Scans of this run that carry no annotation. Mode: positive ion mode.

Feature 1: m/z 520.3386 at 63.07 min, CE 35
moz 243.0598 h 14; moz 246.8252 h 14; moz 253.2327 h 14; moz 255.3150 h 16; moz 277.0644 h 17; moz 302.2670 h 17; moz 309.0253 h 14; moz 344.1237 h 21; moz 349.7670 h 25; moz 365.3721 h 44; moz 367.9368 h 21; moz 419.3534 h 46; moz 447.5159 h 15; moz 453.2477 h 21; moz 466.9753 h 14; moz 473.6590 h 56; moz 476.8235 h 35; moz 478.4283 h 24; moz 479.2535 h 40; moz 484.4007 h 52; moz 485.0934 h 30; moz 486.3174 h 19; moz 493.1603 h 20; moz 497.1616 h 26; moz 502.4413 h 100; moz 503.2225 h 77; moz 505.0600 h 21; moz 516.7287 h 21

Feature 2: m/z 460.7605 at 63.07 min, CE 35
moz 132.9183 h 9; moz 193.0135 h 12; moz 234.0652 h 14; moz 265.1469 h 9; moz 271.3083 h 16; moz 326.3840 h 12; moz 329.0229 h 9; moz 354.2059 h 10; moz 369.2615 h 7; moz 372.3865 h 7; moz 384.2382 h 7; moz 389.1343 h 10; moz 400.3768 h 9; moz 411.0663 h 13; moz 414.3358 h 32; moz 419.2056 h 75; moz 422.9150 h 8; moz 425.0876 h 39; moz 428.4026 h 31; moz 431.1640 h 7; moz 432.1460 h 15; moz 433.4530 h 32; moz 436.0078 h 9; moz 437.0789 h 8; moz 442.2183 h 100; moz 442.8326 h 33; moz 443.4466 h 85; moz 451.9622 h 29

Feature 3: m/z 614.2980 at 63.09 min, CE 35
moz 210.7967 h 9; moz 227.2646 h 11; moz 379.2788 h 10; moz 414.4744 h 16; moz 437.4359 h 18; moz 444.5079 h 30; moz 464.2471 h 11; moz 467.9844 h 10; moz 484.1763 h 8; moz 495.2806 h 11; moz 498.4451 h 9; moz 502.1061 h 18; moz 516.5312 h 31; moz 525.1840 h 15; moz 533.1479 h 31; moz 534.6026 h 11; moz 542.7034 h 12; moz 553.7900 h 14; moz 569.7068 h 13; moz 573.0229 h 33; moz 574.7142 h 85; moz 577.2999 h 19; moz 588.0380 h 49; moz 592.6625 h 31; moz 595.1785 h 28; moz 596.0573 h 100; moz 597.0461 h 19; moz 599.3817 h 28

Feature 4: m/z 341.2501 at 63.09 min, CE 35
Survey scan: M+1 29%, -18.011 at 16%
moz 135.0173 h 4; moz 323.3181 h 100

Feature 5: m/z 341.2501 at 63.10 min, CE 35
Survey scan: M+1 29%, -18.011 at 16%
moz 307.3769 h 4; moz 324.3711 h 16; moz 325.2766 h 100

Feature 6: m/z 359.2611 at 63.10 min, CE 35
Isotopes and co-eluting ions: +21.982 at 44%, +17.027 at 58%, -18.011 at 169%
moz 189.1237 h 3; moz 247.1765 h 3; moz 251.1473 h 6; moz 265.1975 h 4; moz 276.0511 h 4; moz 296.2784 h 5; moz 313.2663 h 5; moz 314.2567 h 4; moz 315.0814 h 7; moz 318.1787 h 5; moz 340.7607 h 100; moz 341.3990 h 60; moz 349.6798 h 4; moz 350.3268 h 4

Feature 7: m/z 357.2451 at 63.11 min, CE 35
moz 315.8346 h 5; moz 321.3474 h 5; moz 339.0941 h 100; moz 339.7826 h 3

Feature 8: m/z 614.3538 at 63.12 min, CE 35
moz 226.2180 h 7; moz 264.8416 h 18; moz 271.2304 h 23; moz 317.2608 h 10; moz 325.1183 h 10; moz 370.1270 h 15; moz 375.3044 h 35; moz 391.6663 h 22; moz 421.4047 h 18; moz 463.4219 h 42; moz 469.1813 h 11; moz 473.8058 h 17; moz 484.1977 h 14; moz 491.3262 h 17; moz 492.2968 h 11; moz 525.1645 h 50; moz 540.3488 h 19; moz 554.4209 h 37; moz 557.8760 h 6; moz 568.4162 h 10; moz 569.7403 h 12; moz 570.8826 h 22; moz 572.9415 h 21; moz 578.8135 h 22; moz 585.7958 h 40; moz 588.7955 h 23; moz 596.3271 h 81; moz 597.2198 h 100

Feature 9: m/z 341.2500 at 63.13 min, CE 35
moz 121.0684 h 3; moz 135.0785 h 4; moz 149.0734 h 3; moz 247.3091 h 3; moz 305.3256 h 4; moz 323.2496 h 100

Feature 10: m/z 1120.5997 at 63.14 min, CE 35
moz 666.3247 h 41; moz 746.1225 h 32; moz 878.2622 h 17; moz 890.0804 h 63; moz 990.2075 h 25; moz 1047.6388 h 6; moz 1075.5867 h 42; moz 1078.5734 h 74; moz 1102.0247 h 100; moz 1112.9487 h 17

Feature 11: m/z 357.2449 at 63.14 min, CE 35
moz 315.9126 h 6; moz 321.2210 h 6; moz 339.2986 h 100

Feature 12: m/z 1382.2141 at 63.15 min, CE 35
moz 991.1345 h 100; moz 1240.7104 h 35; moz 1307.0447 h 48; moz 1344.3328 h 25

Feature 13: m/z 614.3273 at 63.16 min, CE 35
moz 266.8793 h 11; moz 322.8245 h 13; moz 324.7307 h 12; moz 358.3723 h 10; moz 440.9714 h 12; moz 445.4631 h 12; moz 447.7135 h 23; moz 469.7715 h 24; moz 482.7290 h 25; moz 486.9880 h 25; moz 489.7114 h 17; moz 499.5826 h 16; moz 509.3974 h 12; moz 517.0658 h 27; moz 533.3790 h 51; moz 537.8984 h 14; moz 540.9697 h 27; moz 553.5941 h 11; moz 567.2958 h 15; moz 568.0227 h 38; moz 568.7710 h 25; moz 577.9484 h 18; moz 584.7938 h 17; moz 592.6434 h 23; moz 596.3665 h 100; moz 597.2081 h 42; moz 602.6040 h 65; moz 605.5331 h 45

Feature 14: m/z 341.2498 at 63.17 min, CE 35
moz 135.0789 h 3; moz 247.2780 h 4; moz 323.2762 h 100

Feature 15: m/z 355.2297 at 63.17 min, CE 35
moz 168.0917 h 4; moz 255.2965 h 3; moz 261.1953 h 4; moz 265.3116 h 4; moz 267.1088 h 13; moz 299.3372 h 4; moz 301.2254 h 3; moz 309.0908 h 8; moz 312.7863 h 6; moz 313.8045 h 97; moz 318.9797 h 4; moz 336.8428 h 100; moz 349.7444 h 5

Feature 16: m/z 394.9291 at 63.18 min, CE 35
moz 213.0737 h 4; moz 253.1799 h 4; moz 316.3349 h 5; moz 324.3533 h 3; moz 326.2620 h 4; moz 335.2513 h 10; moz 337.2543 h 7; moz 352.7148 h 6; moz 359.4363 h 8; moz 376.4030 h 33; moz 377.3080 h 100; moz 378.1814 h 3; moz 381.3017 h 5

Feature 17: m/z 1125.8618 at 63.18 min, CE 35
moz 761.6100 h 43; moz 777.9993 h 66; moz 991.7201 h 19; moz 1046.9600 h 24; moz 1078.9133 h 18; moz 1082.2809 h 44; moz 1096.7222 h 100

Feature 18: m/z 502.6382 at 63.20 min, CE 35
moz 173.0960 h 10; moz 249.2760 h 14; moz 317.3245 h 17; moz 337.4005 h 11; moz 381.2978 h 20; moz 386.4566 h 10; moz 391.2440 h 31; moz 399.0022 h 16; moz 407.1577 h 13; moz 414.3123 h 8; moz 421.3207 h 19; moz 429.1544 h 7; moz 431.0381 h 8; moz 448.0000 h 17; moz 449.2176 h 12; moz 456.4814 h 17; moz 458.3947 h 16; moz 459.7346 h 14; moz 461.0889 h 23; moz 461.7464 h 16; moz 467.2123 h 33; moz 471.1378 h 20; moz 477.8529 h 9; moz 483.4381 h 19; moz 484.4333 h 96; moz 485.4743 h 100; moz 486.8852 h 16; moz 496.7984 h 12

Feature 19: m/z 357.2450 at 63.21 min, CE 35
moz 263.2659 h 4; moz 315.8268 h 8; moz 339.3103 h 100

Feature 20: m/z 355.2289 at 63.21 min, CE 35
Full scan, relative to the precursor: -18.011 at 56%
moz 243.2827 h 5; moz 261.2350 h 4; moz 285.1314 h 4; moz 309.2492 h 5; moz 313.8242 h 39; moz 319.3668 h 8; moz 326.3766 h 68; moz 331.7625 h 7; moz 336.7271 h 48; moz 337.3424 h 100

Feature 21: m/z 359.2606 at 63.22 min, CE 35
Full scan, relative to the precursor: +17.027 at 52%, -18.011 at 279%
moz 313.2551 h 5; moz 323.3300 h 11; moz 341.3067 h 100

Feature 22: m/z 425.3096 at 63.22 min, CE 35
moz 174.8512 h 11; moz 176.9089 h 8; moz 202.9305 h 10; moz 233.0834 h 26; moz 237.0861 h 11; moz 253.3122 h 14; moz 257.0056 h 9; moz 267.1518 h 15; moz 281.0501 h 11; moz 291.0361 h 14; moz 295.0807 h 15; moz 309.0509 h 13; moz 323.0160 h 8; moz 327.3011 h 8; moz 333.1861 h 16; moz 348.9825 h 12; moz 351.3318 h 20; moz 353.3896 h 16; moz 365.4422 h 43; moz 366.7854 h 17; moz 379.3618 h 12; moz 381.0935 h 13; moz 384.2662 h 18; moz 387.1986 h 14; moz 395.1885 h 9; moz 404.3296 h 22; moz 406.7963 h 100; moz 416.4063 h 31

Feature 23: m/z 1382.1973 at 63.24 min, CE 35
moz 1336.4725 h 100; moz 1362.3557 h 71; moz 1364.3923 h 85

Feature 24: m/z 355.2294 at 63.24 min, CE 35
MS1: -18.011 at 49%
moz 283.0776 h 3; moz 313.9109 h 32; moz 319.1707 h 4; moz 326.3279 h 46; moz 337.2201 h 100

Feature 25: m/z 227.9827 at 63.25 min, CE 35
moz 95.0146 h 3; moz 108.9431 h 6; moz 167.0170 h 7; moz 168.1010 h 3; moz 183.1412 h 4; moz 184.0668 h 4; moz 186.8690 h 100; moz 200.0960 h 3; moz 207.2472 h 4; moz 209.1174 h 6; moz 210.1589 h 9; moz 211.1315 h 5

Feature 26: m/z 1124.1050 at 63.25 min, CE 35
moz 879.3256 h 84; moz 890.9482 h 26; moz 928.1357 h 55; moz 990.2832 h 100; moz 991.9996 h 11; moz 992.6898 h 74; moz 1010.0903 h 71; moz 1068.6254 h 44; moz 1076.6196 h 67; moz 1078.5631 h 34; moz 1085.7749 h 30; moz 1093.5178 h 36; moz 1095.8164 h 51; moz 1101.5271 h 77

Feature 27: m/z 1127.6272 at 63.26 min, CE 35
moz 546.2817 h 100; moz 698.9226 h 66; moz 1109.1013 h 56

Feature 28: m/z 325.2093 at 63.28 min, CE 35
moz 212.2617 h 4; moz 268.1613 h 100; moz 269.1787 h 97; moz 307.2473 h 13

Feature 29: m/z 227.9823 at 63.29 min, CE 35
moz 167.1135 h 4; moz 169.9595 h 3; moz 186.9643 h 100; moz 207.2104 h 5; moz 210.1318 h 15

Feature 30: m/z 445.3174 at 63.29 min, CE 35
moz 167.0862 h 67; moz 219.2129 h 16; moz 227.1928 h 100; moz 239.1887 h 8; moz 297.0441 h 4; moz 371.9806 h 13; moz 385.3463 h 7; moz 389.4014 h 3; moz 399.0327 h 11; moz 403.3156 h 6; moz 404.0359 h 5; moz 421.4188 h 6; moz 427.1300 h 32; moz 429.0851 h 7

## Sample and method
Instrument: LTQ-FT (Thermo Fisher Scientific)
This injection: blank or medium control
Title: LC-MS analysis of parsley
Accession: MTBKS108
